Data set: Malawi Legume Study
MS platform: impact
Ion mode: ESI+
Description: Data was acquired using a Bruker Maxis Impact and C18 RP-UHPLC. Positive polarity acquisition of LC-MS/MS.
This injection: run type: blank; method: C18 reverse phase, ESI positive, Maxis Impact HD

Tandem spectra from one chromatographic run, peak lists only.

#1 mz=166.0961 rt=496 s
83.0638 5
84.0581 3
85.0420 5
90.0384 5
107.0630 4
124.0879 48
125.0865 14
147.0962 4
148.0857 3
150.0631 3
166.0995 100

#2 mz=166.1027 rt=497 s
80.9475 21
84.0343 7
98.0612 11
124.0892 100
125.0845 15
148.0762 12
151.0118 8

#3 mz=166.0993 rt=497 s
83.0582 5
84.0437 5
124.0877 83
125.0686 14
125.0867 8
150.0836 7
166.1001 100

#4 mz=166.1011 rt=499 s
81.0402 5
108.0641 6
124.0583 7
124.0878 100
125.0740 11
126.0612 8
126.0886 6
127.0847 6
148.0860 8
150.0617 10
166.0995 91

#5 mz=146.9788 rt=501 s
118.9701 8
121.9668 7
123.9652 100
129.0301 6
146.9794 27

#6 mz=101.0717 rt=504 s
100.1127 11
101.0727 100

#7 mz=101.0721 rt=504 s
83.0865 5
98.0071 18
101.0707 100

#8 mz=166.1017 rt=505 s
80.9468 5
109.0775 5
110.0322 10
121.0777 6
123.0789 7
124.0868 100
125.0720 20
125.0881 10
126.0745 5
149.0675 8
150.0690 7
151.0083 5

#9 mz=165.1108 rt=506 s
83.0627 7
106.0419 12
107.0574 7
118.0862 7
120.0783 8
124.0869 100
125.0958 11
148.0892 9
165.1148 39

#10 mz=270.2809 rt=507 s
139.9870 6
180.8764 6
189.0732 7
222.9998 6
230.1078 7
230.1367 12
233.0717 6
247.1554 15
253.1479 9
254.1477 7
254.2520 6
270.2807 100

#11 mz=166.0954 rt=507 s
84.0450 13
124.0869 100
126.0913 4
148.0855 6
149.0807 4

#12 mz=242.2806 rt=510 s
82.0595 10
85.1031 8
106.9502 5
107.9632 4
149.1328 5
179.9849 4
184.8927 28
232.9132 4
242.2838 100

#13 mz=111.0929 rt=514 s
88.0036 27
97.0074 46
98.0058 37
100.0123 12
100.0953 11
101.0010 12
106.0159 100
107.0117 11
111.0932 33

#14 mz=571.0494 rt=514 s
80.9487 16
117.0841 8
157.1223 8
177.1435 9
181.9858 8
186.1234 20
195.9542 8
216.0927 8
216.1509 9
233.0299 9
282.2823 9
283.1010 8
284.8146 13
300.2383 8
300.3091 10
304.2033 11
305.9121 8
313.1975 8
471.3102 8
527.0844 8
568.5646 36
571.0497 100

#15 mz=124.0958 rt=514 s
83.0603 100
107.0581 46
116.9750 24

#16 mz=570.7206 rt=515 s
79.0637 7
121.0147 5
190.8995 6
204.0355 7
251.1900 7
273.1931 6
286.8174 6
300.2855 6
342.7697 10
404.7129 5
454.1621 6
522.8605 5
523.8237 6
531.6551 8
531.8359 9
532.5404 6
567.3533 10
568.2325 7
568.5271 14
568.5675 28
568.8879 9
570.7148 100

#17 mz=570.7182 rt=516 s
80.9470 7
81.0312 7
117.0917 9
149.1333 3
175.1366 4
184.8874 4
205.0864 3
215.1485 5
229.2077 3
268.2950 3
273.1741 3
301.2851 3
325.2288 8
329.1846 4
332.8267 3
346.7871 3
380.7437 3
532.1250 3
561.3339 4
563.4164 3
568.5676 12
570.7189 100

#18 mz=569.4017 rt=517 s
81.0335 45
87.0507 62
117.0939 51
184.8915 100
200.9498 38
204.0643 52
215.1357 45
259.1551 37
264.9287 50
273.1909 43
300.2930 36
311.3173 62
313.2025 51
318.8574 31
328.3352 44
331.2201 31
342.7783 48
447.7095 35
508.3333 45
553.7742 55
566.5734 81
567.5892 31

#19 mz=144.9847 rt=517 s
121.9660 100
123.9691 4
131.9641 11
144.9836 30

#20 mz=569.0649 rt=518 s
117.0899 71
149.1346 37
184.8860 71
186.1213 75
211.0463 34
217.9669 46
239.0868 42
247.8214 35
259.0304 33
265.2593 34
273.1819 34
282.2831 100
283.2861 46
292.8809 49
302.2125 51
305.8160 34
310.3170 43
328.3487 37
364.2421 35
383.2657 39
467.3147 38
488.3158 33

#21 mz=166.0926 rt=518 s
123.9945 7
124.0875 100
125.0773 27
125.0914 32
139.0728 9
148.0907 23

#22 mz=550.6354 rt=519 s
80.9477 2
90.9636 1
108.0896 2
133.9792 2
168.0336 2
181.0825 2
190.8992 2
191.1663 1
193.0802 1
216.9149 2
229.1443 2
273.1722 2
298.3488 15
299.1877 1
299.3560 6
303.8090 2
366.3052 2
379.9116 2
424.7277 1
547.3419 2
548.3201 1
550.6314 100

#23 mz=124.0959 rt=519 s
83.0627 100
116.9741 39

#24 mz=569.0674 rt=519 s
81.0309 42
117.0896 51
117.1042 31
158.9688 23
175.1367 29
186.1210 55
215.1478 30
244.1619 25
263.1671 25
264.2654 25
270.7495 24
282.2862 100
284.8117 26
305.0074 25
306.2093 26
310.3164 25
435.0511 24
480.9464 24
511.5957 29
512.0953 25
566.5563 35
567.4912 25

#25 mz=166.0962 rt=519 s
83.0592 6
84.0448 8
121.0744 5
124.0456 13
124.0892 100
125.0693 13
125.0820 17
148.0931 12
149.0507 6
150.0632 5
166.0994 84

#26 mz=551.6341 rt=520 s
87.0265 3
108.0863 6
117.0912 6
148.0113 4
156.9885 4
184.8865 4
186.1274 4
204.1667 5
212.9791 4
223.0455 5
277.0013 4
281.2641 4
297.8952 6
298.3455 16
310.8844 4
373.6840 4
384.7397 9
398.8286 4
422.7560 4
431.2160 4
548.6898 5
551.6326 100

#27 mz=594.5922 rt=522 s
113.1349 9
162.9016 18
190.9028 9
209.9995 13
216.9556 10
252.2756 17
254.0687 11
262.1695 11
264.2677 100
265.2682 31
273.1915 14
282.2744 31
284.1334 10
310.3064 42
311.3151 10
384.7310 13
402.7431 9
424.7336 12
502.8638 11
570.7167 10
576.5716 85
577.5337 10

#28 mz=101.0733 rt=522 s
98.0084 15
101.0706 100

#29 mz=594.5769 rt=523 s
184.8824 14
235.9579 9
236.2354 36
252.2659 10
258.8852 9
259.0735 11
264.2702 87
265.2755 27
282.2804 20
284.8159 25
285.8136 12
310.3108 14
311.3236 15
344.7809 8
384.7803 11
445.1364 10
570.3555 11
576.5762 100
577.5723 49
578.5998 11
579.5583 10
591.4029 14

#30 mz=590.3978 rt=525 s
236.2387 13
248.1671 6
252.2724 6
264.2683 33
265.2713 6
267.1790 13
282.2809 5
302.2095 7
331.2030 6
352.8086 6
418.8861 5
428.2944 6
516.8568 5
576.4359 5
576.5606 13
576.5805 12
587.4532 8
587.5428 98
588.4740 8
588.5550 60
588.8841 6
590.4041 100

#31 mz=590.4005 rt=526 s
117.0960 11
138.0559 4
175.1376 8
186.1269 4
233.1789 4
236.2369 17
254.2538 5
264.2704 22
310.3120 4
387.2440 4
425.7290 4
558.5586 5
576.5652 11
585.2689 5
587.4442 5
587.5449 83
587.9363 4
588.3782 4
588.4990 6
588.5537 28
588.8910 4
590.4014 100

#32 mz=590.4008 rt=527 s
81.0337 4
90.9788 4
186.1224 4
226.9537 3
236.2367 8
264.2694 27
310.3126 3
576.5724 19
587.4844 6
587.5499 81
588.5522 48
590.4025 100

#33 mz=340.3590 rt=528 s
80.9502 9
82.9458 5
152.1113 4
158.0994 7
162.9061 5
165.0930 5
191.0590 5
199.0736 6
200.2046 7
295.9058 6
301.3223 4
338.1013 5
338.3401 4
340.3577 100

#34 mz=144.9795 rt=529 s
121.9667 100
123.9651 5
131.9592 10
144.9833 22

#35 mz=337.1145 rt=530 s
82.9442 64
114.0903 67
138.0543 94
169.0271 79
184.8902 48
185.0354 64
190.9002 64
193.0485 58
220.9652 55
221.1189 48
237.2097 52
254.1411 52
275.1682 79
290.9261 79
290.9902 79
294.8179 85
311.7241 100
317.0570 70
321.3080 48
335.1435 64
335.2440 76

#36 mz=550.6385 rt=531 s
80.9486 11
87.0433 10
184.8872 9
190.8978 9
227.2018 10
242.7770 10
274.0625 10
295.9151 16
296.3364 10
298.3475 100
308.9315 10
318.9979 13
344.9963 11
371.1586 9
384.7378 14
441.2373 10
451.1176 10
466.7063 10
487.5657 14
543.2610 9
547.4800 9
548.5598 18

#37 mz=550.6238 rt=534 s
87.0437 2
119.0884 2
152.0073 2
162.0092 2
216.9238 3
259.8635 2
296.3190 3
298.3489 13
299.3540 3
300.3520 2
328.0044 2
340.0745 1
347.2931 1
384.7358 2
385.7334 1
397.2630 1
479.1124 1
480.9738 1
484.3960 2
486.9328 2
548.5680 1
550.6286 100

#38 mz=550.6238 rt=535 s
80.9465 2
90.9821 1
101.0670 1
117.0923 1
123.0557 1
132.9863 1
173.1256 1
182.9039 1
184.8952 1
216.9389 2
226.0503 1
230.0883 1
241.2154 1
298.3450 10
323.2493 1
346.7926 1
380.8172 1
473.7977 1
494.4816 1
535.1506 1
548.4849 1
550.6297 100

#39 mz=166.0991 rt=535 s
124.0878 58
125.0606 3
125.1093 3
149.0689 2
166.0988 100

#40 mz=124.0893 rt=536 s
83.0601 2
84.0617 1
124.0876 100

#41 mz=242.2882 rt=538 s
85.1037 6
106.9551 8
184.8841 10
185.1132 9
187.0869 5
190.0327 4
198.0927 6
242.2879 100

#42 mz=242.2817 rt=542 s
85.1009 12
116.0238 6
172.9804 6
181.0517 3
184.8867 4
226.1664 5
230.9974 5
238.9921 4
242.2856 100

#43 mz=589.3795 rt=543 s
352.7996 7
587.5491 100
589.3743 6

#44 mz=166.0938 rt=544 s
123.0901 5
124.0870 100
124.1190 6
125.0847 13
125.9798 5
148.0869 13
166.0965 90

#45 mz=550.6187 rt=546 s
90.9773 16
158.9423 9
200.0032 13
221.1381 11
244.8442 10
284.2908 9
284.8207 34
286.3109 14
298.3475 100
299.3438 24
325.2250 12
326.9456 9
336.9841 17
352.2418 10
371.4193 12
385.1839 10
390.7977 12
474.2240 10
480.7635 11
522.2005 17
524.2463 13
547.4044 11

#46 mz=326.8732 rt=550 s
90.9765 100
148.9581 6
158.9646 25
191.0110 8
191.1430 7
208.8971 7
210.8955 6
222.7797 5
233.8968 6
245.1154 4
251.9274 7
252.9686 6
256.8665 5
257.1208 5
267.1258 9
279.8893 8
283.0297 5
284.8141 6
286.2990 6
287.1994 5
292.3051 4
325.1585 8

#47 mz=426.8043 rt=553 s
90.9769 100
106.9648 6
138.1329 6
139.1274 6
145.0353 7
158.9681 7
166.0767 6
184.8893 10
189.1081 6
190.9082 16
200.9577 6
211.0364 7
226.9570 27
233.0304 7
258.8871 15
291.0740 6
382.7343 6
402.1723 6
412.3207 9
424.7661 10
425.0265 9
425.2885 8

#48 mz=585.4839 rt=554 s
80.9496 33
99.0839 7
190.9039 11
234.9998 6
251.8545 7
261.1664 6
284.8102 6
312.8444 6
350.8053 7
352.8042 11
378.3468 6
425.4426 7
457.7943 6
493.7955 6
558.0088 6
582.3702 15
582.8740 33
583.2246 7
583.3768 8
583.4901 6
583.8825 10
585.4816 100

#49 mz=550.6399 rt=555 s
80.9483 14
99.1229 8
117.0659 12
118.0730 9
119.0869 10
158.9587 9
184.8952 8
216.9197 13
226.9435 8
268.2937 15
270.3156 8
284.2963 10
296.3233 13
298.3497 100
299.3462 23
352.9029 11
473.3278 8
507.1516 8
525.4130 9
531.3146 10
537.3839 8
548.5967 10

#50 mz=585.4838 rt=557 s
82.9476 3
135.0055 3
165.0181 3
189.7896 4
193.9393 3
206.1535 5
212.0668 3
226.9468 3
248.8563 4
282.8131 3
294.1761 3
311.3075 6
333.2658 4
419.2148 3
453.2808 3
470.3305 3
518.9699 3
582.3699 5
583.3893 10
583.7957 3
583.8789 5
585.4817 100

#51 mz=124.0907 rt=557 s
83.0609 2
84.0649 1
107.0602 1
121.9668 1
124.0874 100

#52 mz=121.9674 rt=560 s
82.0666 9
121.9689 100

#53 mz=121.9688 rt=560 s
121.0780 12
121.9674 100
122.0752 9
122.0984 52

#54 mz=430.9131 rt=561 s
82.9454 7
90.9777 26
98.0710 7
108.9887 6
158.9630 17
165.0913 7
190.9039 8
225.9412 6
226.9506 100
252.8665 6
259.0021 6
293.9341 10
294.9411 8
301.1367 6
304.9793 7
316.0933 6
344.0499 9
355.1446 6
373.1727 8
428.2957 7
429.2806 34
429.3173 8

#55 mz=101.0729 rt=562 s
83.0879 5
85.0516 9
85.0640 8
101.0733 100

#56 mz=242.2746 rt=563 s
107.9680 57
133.9714 35
161.9484 27
170.1025 35
172.9788 100
184.0868 43
199.0084 55
202.1093 37
221.0101 52
223.1724 43

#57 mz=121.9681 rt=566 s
107.0615 28
121.9671 100

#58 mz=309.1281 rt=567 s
90.9771 92
98.0206 92
140.9741 75
153.0479 67
175.0377 69
177.1633 67
182.8928 64
184.8694 56
184.8875 64
193.0828 47
213.9669 50
237.1070 50
240.9635 78
248.9910 58
251.0870 72
251.1960 44
263.9580 64
265.2577 50
307.1879 100

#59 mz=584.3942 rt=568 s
101.0705 15
147.1194 15
176.1123 14
177.1203 15
184.8943 12
190.9023 15
216.1481 12
226.9520 12
236.9705 14
243.0995 15
264.1739 16
281.1313 14
307.1234 18
312.3187 14
322.2254 13
351.1106 16
414.2989 14
581.6251 24
582.1334 17
582.3748 75
582.8610 17
584.3998 100

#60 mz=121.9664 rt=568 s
83.0615 9
121.9669 100

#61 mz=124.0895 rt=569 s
83.0469 1
83.0612 3
84.0513 1
124.0876 100

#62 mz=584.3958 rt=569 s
113.0511 22
158.9647 44
213.1837 21
226.9373 19
235.1616 18
262.8659 22
264.1707 19
308.3032 19
318.8800 19
337.1050 18
352.8989 18
383.0092 19
400.9357 18
415.0182 23
416.9755 19
469.3160 21
522.3442 20
569.4476 23
581.2041 21
582.3665 81
582.8733 42
584.3926 100

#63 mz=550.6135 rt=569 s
90.9749 17
95.0843 15
158.9663 15
177.1118 13
195.1039 15
195.9790 13
226.9472 18
293.9275 11
296.3297 17
298.3454 100
299.3468 32
354.3285 14
359.7163 12
363.2618 13
458.9457 13
481.1502 12
482.3590 18
483.2166 12
513.0050 12
514.2315 18
546.6851 18
547.3864 19
